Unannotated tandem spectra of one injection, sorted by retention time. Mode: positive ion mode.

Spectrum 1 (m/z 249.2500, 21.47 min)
Mass = 132.095 118.092 231.145 203.138 207.149 189.111
Abund = 100 27 19 4 3 3

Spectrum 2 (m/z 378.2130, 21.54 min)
Mass = 360.346 361.234 318.165 99.095 157.158 343.248 359.388 248.296 123.120 115.123 113.052 195.196 101.135 141.123 319.128 111.119 342.264 289.357 320.361 231.217 155.168 334.319
Abund = 100 77 51 33 28 23 19 18 17 17 17 16 14 13 13 12 12 10 9 8 8 7

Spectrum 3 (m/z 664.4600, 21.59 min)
Mass = 552.334 496.271 608.397 495.268 551.331 664.460 607.393 440.208
Abund = 100 66 54 27 23 10 6 4

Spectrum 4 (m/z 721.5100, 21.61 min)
Mass = 283.264 133.086 99.044 284.266 694.605 184.073 197.078 656.495 195.100 123.041 165.091 113.060 437.216 468.435 305.149 215.768 320.272 405.151
Abund = 100 90 67 55 54 47 46 45 44 43 42 39 38 37 35 33 30 29

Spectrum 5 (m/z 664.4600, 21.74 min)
Mass = 608.497 607.716 552.383 551.407
Abund = 100 23 15 4

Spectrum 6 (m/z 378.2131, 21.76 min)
Mass = 360.268 361.158 318.187 99.084 343.098 157.116 113.082 97.122 115.143 195.133 359.346 248.248 101.122 111.100 332.273 335.325 319.101 141.101 123.167 177.204 334.242 289.292
Abund = 100 83 49 40 37 32 28 26 24 23 22 21 20 17 14 14 13 13 12 12 12 11

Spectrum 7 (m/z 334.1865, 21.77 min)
Mass = 317.144 316.226 97.113 215.235 169.168 171.119 157.081 101.126 141.154 99.113 257.202 115.049 111.099 149.170 123.103 113.067 131.076 299.228 187.177 274.249 203.207 204.137
Abund = 100 67 27 25 25 24 21 21 15 14 13 13 12 11 10 9 9 8 8 7 6 6

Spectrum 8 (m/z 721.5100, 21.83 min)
Mass = 694.597 283.266 184.074 123.042 97.065 465.250 463.305 284.265 464.303 137.058 552.510 441.210 181.084 237.112 537.504 305.140 255.234 412.724 479.266 239.974 207.119 173.153
Abund = 100 85 80 78 70 68 62 57 53 48 43 43 42 37 37 36 35 35 35 35 35 34

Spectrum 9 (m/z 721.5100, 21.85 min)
Mass = 703.675 661.549 694.732 702.969 591.225 533.453 633.394 663.123 704.720 479.270 283.348 607.346 685.495 686.418 677.564 465.389 647.471 477.385 574.623 517.316 563.350 663.989
Abund = 100 75 64 45 44 39 35 33 29 24 22 21 20 19 18 18 17 17 16 15 15 15

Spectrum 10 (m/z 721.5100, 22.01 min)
Mass = 703.687 661.433 591.402 663.475 694.632 283.203 702.922 533.452 704.742 465.301 685.654 477.443 633.322 647.496 677.464 463.329 617.425 575.455 686.646 561.346 507.393 621.584
Abund = 100 62 31 28 28 24 22 19 18 17 15 13 13 12 12 11 11 11 10 10 10 10

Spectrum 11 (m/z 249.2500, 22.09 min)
Mass = 132.105 118.132 231.127 203.074 189.147 207.159
Abund = 100 30 18 4 3 3

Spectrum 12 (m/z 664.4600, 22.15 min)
Mass = 552.333 496.271 608.396 495.267 551.330 664.461 607.392 440.207 309.279 647.549
Abund = 100 67 54 25 24 10 6 4 3 3

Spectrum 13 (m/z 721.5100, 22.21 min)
Mass = 703.618 661.421 465.344 694.660 591.355 702.925 663.375 686.456 685.418 704.533 551.472 283.270 607.328 621.487 483.471 533.335 521.319 493.371 677.667 647.529 676.749 535.286
Abund = 100 82 64 50 45 40 37 34 33 33 27 23 22 21 21 19 19 19 18 18 17 17

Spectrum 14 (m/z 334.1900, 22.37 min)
Mass = 317.118 316.262 215.092 113.091 274.194 101.049 97.074 171.127 299.203 111.131 157.167 99.011 167.041 169.154 288.299 149.173 298.232 115.122 131.075 155.178 315.261 123.122
Abund = 100 93 54 35 30 28 25 24 23 21 20 20 19 19 18 16 15 11 11 10 10 10

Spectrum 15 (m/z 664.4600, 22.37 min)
Mass = 552.333 496.271 608.396 495.267 551.330 664.460 607.393 440.207 647.548
Abund = 100 62 51 26 23 10 6 4 4

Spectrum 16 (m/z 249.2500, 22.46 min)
Mass = 132.132 231.152
Abund = 100 16

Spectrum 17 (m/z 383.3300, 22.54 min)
Mass = 365.233 327.134 323.153 253.247 295.249 337.257 123.078 239.257 309.203 209.162 137.075 366.168 247.300 157.200 183.216 163.140 325.321 251.147 211.191 269.173 347.154 267.188
Abund = 100 55 21 16 14 11 9 8 8 7 7 7 7 7 7 6 6 6 6 6 6 5

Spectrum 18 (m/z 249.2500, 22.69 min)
Mass = 132.117 118.103 231.145 189.209
Abund = 100 28 20 4

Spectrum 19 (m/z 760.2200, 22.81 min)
Mass = 281.052 299.062 149.045 417.036 184.074 221.085 341.019 355.071 359.030 283.049 415.037 357.069 431.088 301.059 300.063 282.052 343.017 361.027 416.038 225.044 356.073 429.091
Abund = 100 82 76 62 55 49 47 46 45 45 42 40 37 36 36 35 34 34 33 33 26 26

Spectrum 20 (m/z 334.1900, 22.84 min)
Mass = 317.147 316.175 215.197 274.093 299.112 157.068 115.078 292.106 99.097 111.150 113.041 101.101 149.137 167.065 169.128 131.057 171.131 109.123 203.055 290.223 153.141 275.127
Abund = 100 95 50 43 34 30 30 26 25 23 23 20 19 17 17 17 17 13 12 12 12 11

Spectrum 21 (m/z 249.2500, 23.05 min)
Mass = 132.112 118.120 231.155 189.119 203.168
Abund = 100 26 17 3 3

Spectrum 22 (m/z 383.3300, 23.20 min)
Mass = 365.265 327.087 323.164 253.153 295.097 337.249 247.229 157.163 347.142 137.042 123.018 309.176 163.208 271.202 239.125 366.267 341.317 325.165 183.087 251.093 355.299 225.229
Abund = 100 49 34 22 20 12 11 11 11 10 9 9 8 8 7 7 7 7 6 6 6 6

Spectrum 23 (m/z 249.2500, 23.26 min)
Mass = 132.140 118.125 231.165 189.074
Abund = 100 28 20 3

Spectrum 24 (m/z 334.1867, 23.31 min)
Mass = 317.145 316.245 215.219 169.153 101.056 115.037 141.090 274.198 149.153 113.125 171.201 257.185 167.096 306.281 299.215 131.097 111.146 157.154 229.195 204.191 311.080 290.185
Abund = 100 74 46 33 26 20 20 19 19 17 16 15 15 14 14 14 13 13 12 11 11 11

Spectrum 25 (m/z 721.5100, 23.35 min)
Mass = 703.588 661.522 702.741 704.560 685.494 591.374 663.571 694.679 662.821 465.381 660.797 533.346 477.317 633.529 677.407 607.443 686.509 463.413 635.949 347.240 437.422 549.143
Abund = 100 50 33 32 28 25 20 19 19 18 17 17 15 14 13 13 12 12 11 11 11 10

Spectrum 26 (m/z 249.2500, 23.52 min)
Mass = 132.123 118.108 231.155
Abund = 100 25 16

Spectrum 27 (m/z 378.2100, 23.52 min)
Mass = 99.044 318.018 123.080 113.060 115.074 101.060 360.270 97.064 375.424 142.100 107.088 266.322 348.415 360.197 288.851 123.912 160.021 282.812 353.078 242.205
Abund = 100 81 68 66 66 63 59 56 54 53 46 45 44 42 41 39 38 38 38 34

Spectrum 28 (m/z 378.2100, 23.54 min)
Mass = 360.256 361.182 157.077 359.437 318.190 99.086 343.146 114.979 320.248 342.245 248.192 334.285 332.263 319.136 113.146 336.190 101.027 155.008 111.147 292.938 195.241 337.110
Abund = 100 84 32 32 28 26 20 16 15 15 14 14 12 12 11 11 11 11 11 9 9 9

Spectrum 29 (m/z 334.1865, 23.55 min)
Mass = 316.209 317.132 215.264 274.171 171.097 169.194 98.975 111.107 298.173 115.141 292.025 157.200 149.147 151.122 131.083 271.152 109.131 127.088 299.236 141.134 129.108 276.318
Abund = 100 95 49 26 25 23 18 17 17 15 15 14 13 11 10 10 10 9 8 8 8 8

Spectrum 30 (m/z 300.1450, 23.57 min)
Mass = 283.134 282.176 199.184 200.138 240.029 254.206 258.282 256.282 243.264 272.202 225.205 255.267 259.133 265.168 169.195 241.062 281.133 123.152 242.084 244.141 237.200 211.135
Abund = 100 67 28 18 14 9 8 7 7 7 6 6 5 5 4 4 4 4 4 4 4 3

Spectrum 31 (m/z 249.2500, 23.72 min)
Mass = 132.113 118.110 231.120 189.102
Abund = 100 26 14 4

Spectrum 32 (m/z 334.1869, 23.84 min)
Mass = 316.196 317.170 215.115 299.254 101.041 97.063 274.154 171.174 169.103 115.126 306.235 157.197 137.153 298.204 113.056 292.151 276.000 204.136 125.130 271.055 257.233 243.295
Abund = 100 74 48 23 22 20 18 17 16 15 14 13 12 11 10 10 8 8 8 8 7 7

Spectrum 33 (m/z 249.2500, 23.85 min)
Mass = 132.101 118.126 231.139
Abund = 100 29 14

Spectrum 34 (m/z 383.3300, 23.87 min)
Mass = 365.252 327.156 323.229 295.148 253.127 247.253 239.153 366.217 325.249 157.158 311.240 337.241 347.231 163.150 309.130 267.139 225.166 137.031 183.220 123.068 341.140 283.184
Abund = 100 48 30 19 18 11 11 11 11 11 11 10 10 10 10 9 9 8 8 7 7 7

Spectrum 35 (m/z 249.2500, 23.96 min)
Mass = 132.106 118.103 231.151
Abund = 100 28 17

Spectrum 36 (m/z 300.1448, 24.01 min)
Mass = 283.178 282.201 199.067 200.126 240.050 258.164 254.250 264.257 241.091 223.214 243.228 255.218 259.158 265.320 272.235 281.295 169.117 247.172 183.170 242.087 238.238 283.902
Abund = 100 82 31 20 18 14 12 9 7 7 7 5 5 5 5 4 4 4 4 4 4 3

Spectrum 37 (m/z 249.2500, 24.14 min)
Mass = 132.132 118.114 231.105 207.117
Abund = 100 32 14 3

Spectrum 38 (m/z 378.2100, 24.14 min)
Mass = 99.044 141.091 97.065 360.293 123.081 132.990 273.802 157.085 113.061 326.862 315.240 179.005
Abund = 100 92 88 53 45 42 41 41 40 37 35 35

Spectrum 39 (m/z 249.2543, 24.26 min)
Mass = 132.134 118.099 231.136 207.089
Abund = 100 27 13 3

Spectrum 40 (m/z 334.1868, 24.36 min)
Mass = 317.171 316.249 215.147 171.157 115.132 299.190 101.083 113.078 99.096 97.067 274.199 149.069 306.188 169.196 111.134 167.131 276.051 293.122 246.984 275.185 131.129 259.176
Abund = 100 69 55 19 17 15 14 14 14 14 10 10 9 9 9 8 8 7 7 6 6 6

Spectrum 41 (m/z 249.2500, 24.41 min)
Mass = 132.133 118.141 231.187
Abund = 100 29 16

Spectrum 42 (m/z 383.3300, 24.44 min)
Mass = 365.255 327.129 311.315 323.214 253.170 295.235 312.319 325.266 183.201 157.073 309.205 123.073 163.146 239.188 247.298 109.117 347.258 366.201 137.025 339.159 211.179 165.161
Abund = 100 41 30 27 22 16 15 11 11 10 9 9 9 8 8 8 8 8 7 7 7 6

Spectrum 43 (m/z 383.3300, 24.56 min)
Mass = 383.329 365.293 323.188 327.071 311.318 253.146 295.297 347.168 183.125 157.057 239.199 247.254 337.355 312.365 271.203 163.102 123.119 209.096 137.131 309.255 95.125 193.206
Abund = 100 33 10 10 9 6 6 4 3 3 3 3 3 3 3 3 3 2 2 2 2 2

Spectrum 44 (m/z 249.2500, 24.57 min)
Mass = 132.135 118.118 231.147 207.060
Abund = 100 26 13 3

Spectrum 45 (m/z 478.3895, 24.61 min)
Mass = 461.313 460.449 459.508 443.323 418.158 419.213 415.082 421.289 433.488 391.249 420.342 469.480 435.136 442.250 123.060 417.479 434.304 157.111 390.257 348.173 393.152 377.141
Abund = 100 87 32 28 27 25 12 11 10 10 10 10 10 9 9 9 8 8 8 8 8 7

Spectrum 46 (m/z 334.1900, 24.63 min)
Mass = 215.128 334.187 104.993 99.044 241.273 97.065 101.060 169.084 115.075 157.086 316.196 201.111 204.946 191.906 249.036 136.002 297.812 230.228 318.855 94.035 97.870 230.216
Abund = 100 77 37 18 13 11 10 10 9 8 8 7 6 5 5 5 5 5 5 5 5 4

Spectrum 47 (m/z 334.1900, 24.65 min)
Mass = 317.171 316.244 215.212 97.107 157.133 101.022 169.151 274.184 298.275 299.313 105.016 306.301 246.305 149.111 276.023 113.155 288.197 293.056 111.080 99.093 171.208 139.061
Abund = 100 89 60 24 24 23 21 17 17 17 15 12 12 11 11 11 11 10 9 9 9 9

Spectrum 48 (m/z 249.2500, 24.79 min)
Mass = 132.165 118.142 231.167 189.118
Abund = 100 29 11 4

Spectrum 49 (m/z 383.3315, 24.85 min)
Mass = 365.264 327.086 323.268 295.243 253.141 347.214 309.206 311.301 239.248 325.237 163.152 337.321 247.246 157.072 366.278 123.106 251.138 183.169 137.010 223.118 267.101 225.216
Abund = 100 33 22 20 20 12 11 10 9 9 8 8 8 7 7 7 7 7 7 7 6 6

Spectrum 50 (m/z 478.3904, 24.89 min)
Mass = 461.234 460.333 418.247 419.238 459.458 443.183 421.250 469.445 417.365 393.351 442.292 420.420 415.296 435.178 348.243 401.272 425.190 321.231 391.267 436.394 293.190 337.316
Abund = 100 77 30 29 25 25 16 15 14 12 11 10 10 9 9 8 8 7 7 7 7 6

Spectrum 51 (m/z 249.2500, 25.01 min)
Mass = 132.112 118.127 231.119
Abund = 100 29 13

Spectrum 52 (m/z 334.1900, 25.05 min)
Mass = 215.128 334.187 104.992 99.044 97.065 115.075 131.070 169.086 141.090 316.194 241.272 113.059 316.232 191.072 109.973 194.939
Abund = 100 77 48 32 24 15 12 10 9 9 9 9 7 7 6 6

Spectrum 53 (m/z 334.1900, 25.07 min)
Mass = 317.275 316.211 215.217 274.216 113.067 271.156 157.159 123.113 109.120 97.090 111.102 171.157 99.101 276.123 299.262 168.907 101.136 273.199 167.086 125.088 203.130 222.245
Abund = 100 73 59 26 23 19 17 16 16 15 14 14 14 14 14 14 12 11 10 9 8 8

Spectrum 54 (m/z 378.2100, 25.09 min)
Mass = 99.044 277.120 115.075 318.214 276.011 97.065 359.251 210.816 164.200 157.087 158.823 287.941 326.719 342.186 149.121 93.093
Abund = 100 54 50 45 40 38 38 38 37 36 34 31 31 30 28 25

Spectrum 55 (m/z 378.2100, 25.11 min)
Mass = 360.127 361.169 318.089 157.049 343.283 195.237 319.362 115.132 123.111 332.286 248.224 290.266 101.135 113.106 342.231 334.343 95.097 141.122 333.369 259.093 289.224 320.245
Abund = 100 72 34 20 16 15 15 13 11 11 9 8 8 7 7 7 7 7 7 6 6 6

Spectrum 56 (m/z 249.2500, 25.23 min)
Mass = 132.117 118.113 231.129
Abund = 100 26 13

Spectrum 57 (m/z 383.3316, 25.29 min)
Mass = 365.284 327.079 323.149 253.196 295.181 247.221 239.133 123.155 347.197 157.117 325.224 311.258 309.182 271.229 267.220 341.164 337.314 366.185 339.192 183.141 137.048 197.167
Abund = 100 36 26 16 13 11 10 10 10 10 9 9 8 8 8 7 7 7 7 6 6 6

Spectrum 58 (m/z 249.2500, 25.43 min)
Mass = 132.078 118.120 231.135 207.181
Abund = 100 27 12 3

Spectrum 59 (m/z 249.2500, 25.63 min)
Mass = 132.095 118.121 231.114
Abund = 100 28 11

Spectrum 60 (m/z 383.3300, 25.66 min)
Mass = 365.206 323.193 327.070 253.131 295.111 123.042 247.268 366.005 239.180 325.114 309.248 163.176 137.072 355.329 225.093 337.112 347.240 157.093 237.173 311.352 267.242 209.108
Abund = 100 30 28 22 16 9 9 9 8 8 8 7 7 7 7 7 7 7 6 6 6 6

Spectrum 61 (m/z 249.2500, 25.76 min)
Mass = 132.141 118.115 231.148
Abund = 100 31 12

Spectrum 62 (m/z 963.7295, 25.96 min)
Mass = 655.500 945.758 291.204 347.237 946.822
Abund = 100 29 24 17 5

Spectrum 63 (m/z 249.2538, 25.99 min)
Mass = 132.150 231.141
Abund = 100 11

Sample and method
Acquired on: LTQ Velos ETD
Study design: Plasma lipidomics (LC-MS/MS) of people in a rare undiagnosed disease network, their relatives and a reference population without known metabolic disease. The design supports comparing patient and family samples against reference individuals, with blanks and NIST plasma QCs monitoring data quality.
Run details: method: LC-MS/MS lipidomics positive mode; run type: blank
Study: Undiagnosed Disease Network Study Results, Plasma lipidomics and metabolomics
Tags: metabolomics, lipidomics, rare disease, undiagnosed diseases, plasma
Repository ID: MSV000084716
